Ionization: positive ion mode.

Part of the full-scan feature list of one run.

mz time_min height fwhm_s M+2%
493.442 14.44 7.2e0 5 -
147.952 14.45 1.0e1 7 -
110.019 14.47 2.6e1 19 -
142.995 14.47 2.2e1 7 -
464.423 14.47 1.1e1 7 -
528.445 14.47 7.1e0 3 -
103.956 14.47 6.1e0 6 -
526.407 14.48 7.1e0 8 -
566.547 14.49 1.3e1 4 -
302.906 14.49 7.1e0 3 -
109.523 14.49 6.1e0 3 -
145.957 14.49 3.0e1 13 -
284.912 14.49 2.8e1 8 -
114.012 14.49 1.1e1 7 -
223.993 14.50 3.2e1 4 -
552.542 14.50 1.1e1 5 -
646.614 14.50 9.1e0 4 -
100.958 14.50 8.1e0 5 -
101.069 14.51 2.3e1 3 -
522.507 14.51 1.1e1 5 -
636.645 14.52 1.3e1 6 -
548.516 14.52 1.1e1 4 -
125.970 14.52 7.1e0 4 -
354.923 14.52 7.1e0 5 -
648.629 14.53 1.2e1 5 -
454.445 14.53 1.1e1 3 -
579.575 14.53 7.1e0 3 -
620.607 14.54 1.3e1 6 -
540.553 14.54 1.3e1 6 -
648.648 14.54 9.1e0 5 -
456.468 14.54 7.1e0 5 -
596.609 14.54 1.5e1 5 -
101.503 14.54 1.4e1 4 -
634.634 14.54 1.3e1 4 -
182.960 14.55 3.8e1 7 -
178.994 14.55 9.1e0 7 -
550.517 14.56 1.8e1 4 -
101.507 14.56 1.5e1 29 -
589.544 14.56 8.1e0 5 -
284.908 14.57 2.4e1 4 -
592.581 14.57 2.3e1 3 -
480.443 14.57 1.9e1 9 -
518.475 14.58 1.2e1 6 -
244.885 14.58 1.1e1 5 -
613.207 14.58 8.1e0 11 -
568.589 14.59 1.4e1 11 -
142.988 14.60 2.6e1 6 -
610.616 14.60 9.9e0 5 -
182.964 14.60 4.4e1 6 -
552.544 14.60 1.5e1 3 -
156.989 14.60 1.3e1 9 -
636.653 14.60 1.2e1 3 -
429.321 14.60 1.0e1 4 -
690.691 14.60 8.1e0 3 -
286.910 14.61 1.4e1 4 -
541.547 14.61 1.0e1 7 -
443.332 14.61 1.0e1 4 -
672.647 14.61 8.1e0 6 -
506.471 14.62 2.0e1 7 -
256.908 14.62 1.1e1 4 -
715.202 14.62 1.1e1 5 -
270.601 14.62 1.0e1 6 -
630.598 14.62 9.1e0 8 -
256.264 14.63 5.3e1 4 -
140.996 14.63 4.5e1 8 -
453.780 14.63 1.2e1 5 -
114.017 14.63 1.1e1 6 -
656.573 14.63 7.5e0 4 -
504.449 14.64 2.1e1 5 -
584.517 14.64 1.1e1 6 -
542.550 14.64 9.1e0 4 -
566.564 14.65 2.7e1 5 -
454.428 14.65 1.3e1 5 -
549.514 14.65 1.2e1 6 -
660.626 14.65 8.1e0 4 -
604.582 14.65 1.6e1 9 -
467.455 14.65 9.1e0 4 -
596.615 14.66 1.2e1 6 -
646.647 14.66 9.1e0 4 -
588.548 14.67 1.0e1 3 -
113.514 14.67 8.1e0 4 -
101.968 14.67 8.1e0 3 -
182.965 14.68 4.1e1 6 -
284.916 14.68 2.8e1 8 -
522.515 14.68 1.7e1 6 -
492.450 14.68 1.6e1 4 -
569.587 14.68 9.1e0 3 -
506.477 14.69 2.2e1 4 -
518.477 14.69 1.2e1 4 -
592.561 14.70 1.5e1 7 -
658.493 14.70 9.1e0 4 -
271.094 14.71 3.9e1 12 -
618.602 14.71 1.6e1 5 -
182.190 14.71 1.1e1 6 -
604.569 14.71 2.1e1 4 -
562.530 14.71 2.0e1 4 -
596.602 14.71 1.4e1 4 -
578.558 14.72 2.3e1 4 -
286.902 14.72 1.8e1 3 -
509.491 14.72 1.5e1 7 -
450.343 14.72 9.8e0 4 -
541.189 14.73 4.9e1 12 -
508.476 14.73 2.1e1 5 -
540.550 14.74 1.8e1 6 -
291.604 14.74 1.4e1 6 -
574.526 14.74 1.3e1 4 -
244.887 14.74 1.3e1 6 -
640.144 14.74 1.2e1 5 -
154.974 14.74 7.9e0 4 -
541.182 14.75 4.5e1 4 -
312.262 14.76 2.5e1 7 -
114.012 14.76 1.1e1 5 -
526.447 14.76 1.0e1 2 -
579.210 14.76 8.1e0 5 -
223.986 14.76 2.7e1 10 -
564.547 14.76 2.3e1 9 -
521.487 14.76 1.4e1 6 -
630.600 14.76 1.4e1 4 -
670.620 14.76 8.1e0 6 -
290.603 14.77 2.5e1 4 -
576.548 14.77 2.0e1 7 -
616.585 14.77 1.7e1 7 -
619.594 14.77 8.1e0 5 -
518.475 14.78 2.6e1 6 -
578.202 14.78 1.4e1 2 -
380.331 14.78 1.2e1 4 -
113.959 14.78 1.2e1 5 -
544.482 14.78 1.1e1 4 -
644.601 14.79 1.4e1 5 -
495.482 14.79 1.1e1 10 -
408.373 14.79 9.2e0 5 -
224.993 14.79 8.1e0 5 -
639.125 14.80 3.2e1 3 -
548.511 14.80 2.1e1 8 -
512.517 14.80 1.8e1 9 -
490.450 14.80 1.1e1 4 -
102.129 14.80 1.1e1 5 -
452.436 14.80 8.1e0 5 -
553.529 14.80 8.1e0 4 -
541.542 14.80 7.7e0 6 -
552.546 14.81 2.0e1 4 -
584.490 14.81 1.4e1 4 -
137.964 14.81 1.1e1 8 -
506.475 14.82 3.0e1 5 -
602.557 14.82 1.4e1 15 -
555.559 14.82 1.3e1 4 -
603.558 14.82 1.2e1 2 -
182.963 14.83 4.7e1 5 -
608.607 14.83 2.2e1 9 -
540.564 14.83 1.8e1 4 -
433.239 14.83 1.7e1 5 -
291.606 14.83 1.1e1 8 -
223.992 14.84 3.5e1 7 -
496.482 14.84 2.1e1 3 -
185.987 14.84 1.1e1 9 -
678.660 14.84 9.1e0 7 -
154.968 14.84 9.1e0 6 -
285.911 14.84 7.1e0 5 -
646.640 14.85 1.9e1 6 -
618.609 14.85 1.6e1 4 -
636.654 14.85 1.5e1 5 -
102.505 14.85 7.1e0 11 -
538.539 14.86 2.8e1 7 -
156.992 14.86 1.3e1 5 -
637.323 14.86 9.1e0 7 -
448.252 14.87 4.7e1 7 -
245.881 14.87 4.4e1 10 -
290.614 14.87 1.8e1 8 -
188.978 14.87 9.1e0 5 -
142.992 14.87 3.3e1 20 -
165.988 14.87 3.2e1 5 -
590.555 14.87 1.9e1 3 -
650.648 14.87 1.8e1 4 -
560.517 14.87 1.7e1 7 -
269.093 14.87 1.3e1 5 -
553.544 14.88 1.2e1 6 -
113.962 14.88 1.2e1 5 -
582.578 14.89 2.2e1 5 -
542.192 14.89 1.3e1 3 -
660.643 14.90 1.7e1 6 -
449.258 14.90 1.1e1 5 -
241.886 14.91 3.7e1 7 -
141.956 14.91 3.2e1 3 -
492.457 14.91 2.4e1 4 -
605.576 14.91 1.2e1 4 -
528.326 14.91 9.5e0 2 -
601.541 14.91 7.1e0 5 -
607.591 14.92 1.5e1 8 -
247.871 14.92 1.4e1 3 -
795.530 14.92 1.0e1 2 -
611.630 14.92 8.1e0 5 -
522.499 14.93 3.3e1 19 -
165.991 14.93 3.1e1 7 -
639.125 14.93 2.7e1 3 -
578.189 14.93 1.9e1 6 -
114.015 14.93 1.7e1 7 -
312.271 14.93 1.0e1 5 -
109.521 14.93 6.1e0 3 -
550.528 14.93 2.7e1 10 -
578.555 14.93 2.4e1 5 -
